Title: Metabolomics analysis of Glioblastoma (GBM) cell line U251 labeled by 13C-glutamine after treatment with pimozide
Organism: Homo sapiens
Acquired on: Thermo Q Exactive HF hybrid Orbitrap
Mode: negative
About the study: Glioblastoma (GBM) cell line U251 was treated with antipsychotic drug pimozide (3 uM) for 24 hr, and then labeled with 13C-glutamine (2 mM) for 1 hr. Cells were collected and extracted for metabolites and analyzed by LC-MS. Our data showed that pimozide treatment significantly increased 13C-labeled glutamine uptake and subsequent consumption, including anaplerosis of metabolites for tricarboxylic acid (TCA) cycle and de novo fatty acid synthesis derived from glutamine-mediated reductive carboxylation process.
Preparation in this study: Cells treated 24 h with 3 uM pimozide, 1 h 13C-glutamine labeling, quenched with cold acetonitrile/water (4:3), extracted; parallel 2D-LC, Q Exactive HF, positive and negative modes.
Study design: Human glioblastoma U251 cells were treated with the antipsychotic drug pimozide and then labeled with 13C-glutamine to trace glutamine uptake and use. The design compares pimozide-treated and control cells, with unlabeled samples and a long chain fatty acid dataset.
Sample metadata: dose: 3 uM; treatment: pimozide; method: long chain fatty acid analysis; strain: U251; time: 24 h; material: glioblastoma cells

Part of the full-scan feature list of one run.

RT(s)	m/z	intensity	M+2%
789	461.291	5.3e5	-
789	425.327	2.5e5	-
789	376.263	1.5e5	-
789	377.193	1.5e5	-
789	245.103	1.0e5	-
789	235.229	9.6e4	-
789	731.341	2.4e5	-
789	629.480	2.1e5	-
789	403.164	1.9e5	-
789	552.321	1.8e5	-
789	414.269	1.4e5	-
789	381.231	1.0e5	-
789	331.140	8.6e4	-
789	447.276	5.5e5	-
789	477.393	3.9e5	-
789	647.321	2.1e5	-
789	435.252	1.7e5	-
789	571.355	1.6e5	-
789	538.331	1.4e5	-
789	570.321	1.4e5	-
789	523.301	1.3e5	-
789	323.188	9.6e4	-
789	431.315	1.2e5	-
789	695.436	3.7e5	-
789	490.294	2.6e5	-
789	717.325	1.3e5	-
789	311.169	1.2e5	-
790	749.264	1.1e5	-
790	418.298	1.1e5	-
790	402.322	1.0e5	-
790	430.299	9.8e4	-
790	581.479	9.5e4	-
790	432.313	1.1e5	-
790	501.393	1.4e5	-
790	696.439	1.2e5	-
790	388.307	9.8e4	-
790	710.455	9.1e4	-
790	479.411	4.8e5	-
790	428.339	2.0e5	-
790	490.331	1.5e5	-
790	196.026	1.4e5	-
790	419.338	1.1e5	-
790	716.455	9.2e4	-
790	405.323	9.5e4	-
791	520.341	1.2e5	-
791	279.213	8.6e4	-
791	480.414	1.6e5	-
791	521.385	1.0e5	-
791	414.323	2.7e5	-
791	692.326	1.4e5	-
791	419.302	1.1e5	-
791	410.328	1.1e5	-
791	289.010	8.7e4	-
791	637.337	2.4e5	-
791	396.313	1.8e5	-
791	617.395	8.7e4	-
791	248.080	1.1e5	-
792	525.392	3.4e5	-
792	255.215	2.7e5	-
792	334.208	1.6e5	-
792	605.478	1.5e5	-
792	380.130	1.2e5	-
792	351.127	1.9e5	-
792	257.222	1.0e5	-
792	713.354	1.5e5	-
792	320.192	2.0e5	-
792	427.164	9.5e4	-
792	401.192	1.1e5	-
793	629.481	1.5e5	-
793	406.296	1.3e5	-
793	447.369	1.4e5	-
793	397.334	1.0e5	-
793	543.320	2.4e5	-
793	283.228	2.1e5	-
793	433.354	1.8e5	-
794	622.410	4.1e5	-
794	565.361	1.4e5	-
794	608.394	6.5e5	9
794	387.276	2.8e5	-
794	401.291	2.5e5	-
794	579.377	1.2e5	-
794	420.276	1.1e5	-
796	413.291	6.9e5	-
796	554.338	1.0e5	-
796	356.263	1.3e5	-
796	511.358	8.6e4	-
796	369.302	2.0e5	-
796	421.203	2.0e5	-
796	439.126	2.0e5	-
796	407.188	3.5e5	-
797	459.333	9.6e4	-
798	670.411	5.8e5	10
798	723.375	1.1e5	-
798	408.191	8.7e4	-
798	685.432	1.3e5	-
798	523.304	8.7e4	-
798	239.202	5.7e5	-
798	684.427	3.3e5	-
798	508.378	2.9e5	-
798	522.392	1.7e5	-
798	558.358	1.1e5	-
799	511.304	3.2e5	-
800	478.330	4.2e5	-
800	596.394	4.0e5	8
800	610.411	2.2e5	-
800	339.273	1.6e5	-
800	285.207	1.5e5	-
800	447.332	1.3e5	-
801	625.211	2.5e5	21
801	538.315	1.3e5	-
801	622.266	9.5e4	-
801	234.011	5.9e5	-
801	567.291	3.2e5	13
801	543.245	2.6e5	-
801	571.268	1.2e5	-
801	597.303	1.5e5	-
802	570.265	3.3e5	-
802	621.263	2.5e5	-
802	545.242	1.0e5	-
802	646.411	2.1e5	-
802	660.427	1.2e5	-
802	187.098	6.0e5	-
802	566.384	1.4e5	-
802	680.457	1.2e5	-
803	443.301	8.7e4	-
803	461.338	1.2e5	-
805	461.282	1.2e5	-
805	449.291	6.4e5	6
805	397.242	1.2e5	-
805	463.307	4.4e5	7
805	632.395	1.5e5	-
805	387.276	2.9e5	-
806	401.291	2.9e5	-
806	418.279	1.4e5	-
806	444.312	1.1e5	-
806	413.291	7.2e5	7
807	734.463	6.3e5	-
807	323.259	1.8e5	-
808	391.250	2.3e5	-
808	405.265	1.2e5	-
809	434.328	1.1e5	-
809	420.312	1.8e5	-
809	693.458	9.6e4	-
809	600.330	1.0e5	-
809	313.238	9.7e4	-
809	692.454	2.4e5	-
809	557.336	1.6e5	-
810	387.157	4.3e5	-
810	417.146	1.3e5	-
810	199.134	1.3e5	-
810	285.244	1.0e5	-
810	372.276	6.3e5	14
810	365.248	6.1e5	35
810	393.304	5.8e5	-
810	381.295	2.8e5	-
810	395.311	2.4e5	-
810	443.301	9.4e4	-
810	383.303	8.8e4	-
811	379.289	6.7e5	-
811	234.976	1.8e5	-
811	220.961	1.1e5	-
812	431.339	1.3e5	-
812	445.354	9.9e4	-
812	613.337	1.4e5	-
813	558.358	2.3e5	-
813	327.291	1.3e5	-
814	576.331	2.0e5	-
814	509.345	1.6e5	-
814	508.341	5.7e5	-
814	449.294	3.5e5	7
814	463.307	2.6e5	-
814	650.369	1.2e5	-
815	680.454	9.5e4	-
815	660.426	7.2e5	10
816	534.355	1.9e5	-
816	413.291	1.4e5	-
816	417.146	1.4e5	-
816	626.312	1.1e5	-
816	371.280	1.0e5	-
816	370.992	4.2e5	-
816	399.276	1.8e5	-
816	373.992	9.5e4	-
816	326.984	1.5e5	-
817	324.988	9.4e4	-
817	233.191	8.8e4	-
817	372.989	6.5e5	-
817	264.160	5.8e5	-
817	387.005	4.6e5	71
817	374.986	4.2e5	-
817	187.098	3.6e5	-
817	281.231	2.1e5	-
817	328.981	9.9e4	-
817	376.983	1.4e5	-
817	319.228	1.4e5	-
817	446.292	1.1e5	-
817	385.008	2.9e5	-
817	349.275	1.6e5	-
817	678.398	1.5e5	-
817	372.161	1.3e5	-
817	668.324	2.0e5	14
817	593.394	1.3e5	-
818	345.206	1.8e5	-
818	412.307	1.7e5	-
818	359.221	1.2e5	-
818	439.307	3.8e5	-
818	387.275	9.0e4	-
818	543.257	9.3e4	-
818	501.319	1.3e5	-
818	401.291	1.0e5	-
818	559.306	2.0e5	-
818	347.259	1.5e5	-
818	533.259	1.1e5	-
818	515.334	9.7e4	-
819	622.410	6.8e5	-
819	651.353	4.6e5	-
819	667.554	2.8e5	22
819	289.217	2.4e5	-
819	636.426	4.2e5	6
819	311.259	1.1e5	-
819	652.356	1.7e5	-
819	388.285	8.9e4	-
819	245.103	9.9e4	-
820	479.360	3.5e5	-
820	261.244	1.5e5	-
820	526.281	1.1e5	-
820	259.398	8.8e4	-
820	259.237	4.5e5	-
820	489.253	3.5e5	-
820	655.552	2.9e5	-
820	529.423	2.8e5	25
820	623.417	2.6e5	-
820	370.297	2.0e5	-
820	787.651	9.4e4	-
820	273.134	8.7e4	-
820	737.502	4.1e5	-
820	293.176	1.8e5	-
820	390.330	1.3e5	-
820	477.344	1.2e5	-
820	415.164	1.1e5	-
820	519.250	9.7e4	-
820	646.563	2.4e5	-
820	647.567	2.2e5	43
820	247.252	1.0e5	-
820	336.224	2.2e5	-
820	738.506	2.0e5	-
820	387.291	1.2e5	-
820	631.553	1.0e5	-
820	389.327	4.8e5	-
820	413.328	2.2e5	-
820	452.357	1.7e5	-
820	409.950	1.0e5	-
821	507.442	3.1e5	-
821	403.206	1.4e5	-
821	429.180	1.3e5	-
821	417.222	9.1e4	-
821	582.158	1.1e5	-
821	404.953	5.2e5	-
821	360.944	4.4e5	-
821	410.944	3.2e5	-
821	443.301	2.4e5	-
821	355.286	2.1e5	-
821	606.377	1.2e5	-
821	442.908	1.1e5	-
822	358.948	2.4e5	-
822	291.007	2.4e5	-
822	351.203	8.7e4	-
822	362.941	3.5e5	-
822	457.317	1.2e5	-
823	419.338	4.5e5	-
823	405.322	5.1e5	-
823	285.243	3.0e5	-
823	381.295	1.5e5	-
823	395.315	1.6e5	-
823	378.285	1.6e5	-
823	358.242	9.0e4	-
823	393.305	4.1e5	-
823	613.542	1.1e5	-
823	299.259	3.6e5	-
823	364.938	1.5e5	-
823	435.253	1.2e5	-
823	587.508	1.2e5	-
823	372.276	4.9e5	-
823	551.380	3.7e5	-
823	379.289	3.6e5	-
823	412.192	8.9e4	-
824	667.535	1.2e5	-
824	322.247	1.1e5	-
824	676.358	9.4e4	-
824	759.602	9.0e4	-
824	394.308	8.6e4	-
824	196.026	1.5e5	-
824	372.161	1.3e5	-
824	552.384	1.2e5	-
824	321.243	4.7e5	-
824	353.143	4.0e5	-
824	565.396	3.4e5	-
824	675.354	3.0e5	-
824	429.199	2.1e5	-
824	397.335	1.3e5	-
824	634.409	9.4e4	-
824	673.580	1.2e5	-
824	309.243	1.1e5	-
825	571.495	4.4e5	17
825	584.300	2.6e5	-
825	455.193	1.1e5	-
825	479.375	3.0e5	-
825	465.358	2.3e5	-
825	517.424	1.0e5	-
825	363.222	4.1e5	-
825	323.221	2.8e5	-
825	495.442	2.4e5	-
825	718.469	1.4e5	-
825	737.390	8.9e4	-
826	725.390	1.1e5	-
826	341.142	1.3e5	-
826	287.223	3.5e5	-
826	309.205	2.7e5	-
826	483.442	1.2e5	-
826	310.239	1.1e5	-
826	364.225	9.8e4	-
826	233.192	1.1e5	-
827	450.308	1.2e5	-
827	629.537	1.7e5	-
827	561.321	6.3e5	17
827	425.290	3.9e5	-
827	613.337	3.2e5	-
827	430.318	2.4e5	-
828	439.307	2.9e5	-
828	255.234	1.7e5	-
828	383.317	1.0e5	-
829	580.339	3.1e5	-
829	577.334	1.0e5	-
830	652.356	2.9e5	-
830	449.293	1.9e5	-
830	463.307	1.4e5	-
830	576.331	3.1e5	-
830	373.011	1.5e5	-
830	393.136	1.4e5	-
831	271.228	2.9e5	-
831	494.362	2.6e5	-
831	301.229	9.5e4	-
831	336.224	5.1e5	-
831	322.209	3.8e5	-
831	256.225	2.7e5	-
831	248.080	1.4e5	-
831	313.238	1.0e5	-
831	269.004	9.9e4	-
831	786.532	9.0e4	-
831	354.145	3.8e5	-
831	583.495	2.3e5	-
831	517.424	1.4e5	-
831	417.221	1.4e5	-
831	595.223	1.2e5	-
831	531.432	1.1e5	-
831	349.206	1.1e5	-
831	351.148	1.1e5	-
831	241.011	2.0e5	-
831	600.330	1.8e5	-
831	338.195	1.6e5	-
831	372.117	1.3e5	-
831	613.172	1.2e5	-
831	590.365	4.0e5	11
831	403.208	2.1e5	-
831	279.233	1.9e5	-
831	289.193	1.3e5	-
831	657.511	1.0e5	-
831	355.143	1.0e5	-
831	597.410	9.9e4	-
832	715.369	1.6e5	-
832	305.023	1.2e5	-
832	619.165	9.0e4	-
832	615.169	2.5e5	-
832	617.166	2.1e5	-
832	296.223	2.0e5	-
832	259.237	1.3e5	-
832	257.230	3.0e5	-
832	676.386	2.3e5	-
832	611.428	1.9e5	-
832	429.179	1.7e5	-
832	623.384	1.7e5	-
832	325.275	1.6e5	-
832	349.275	1.2e5	-
832	307.001	1.1e5	-
832	424.291	2.3e5	-
832	405.018	1.2e5	-
832	212.658	1.0e5	-
832	443.301	8.8e4	-
832	450.308	2.9e5	-
832	425.287	3.7e5	-
832	467.339	9.6e4	-
833	387.312	2.3e5	-
833	337.030	1.0e5	-
833	629.537	8.8e4	-
833	462.323	4.0e5	-
833	341.005	1.5e5	-
833	355.021	1.3e5	-
833	677.389	9.0e4	-
833	382.145	1.0e5	-
833	430.318	5.1e5	-
833	415.164	1.4e5	-
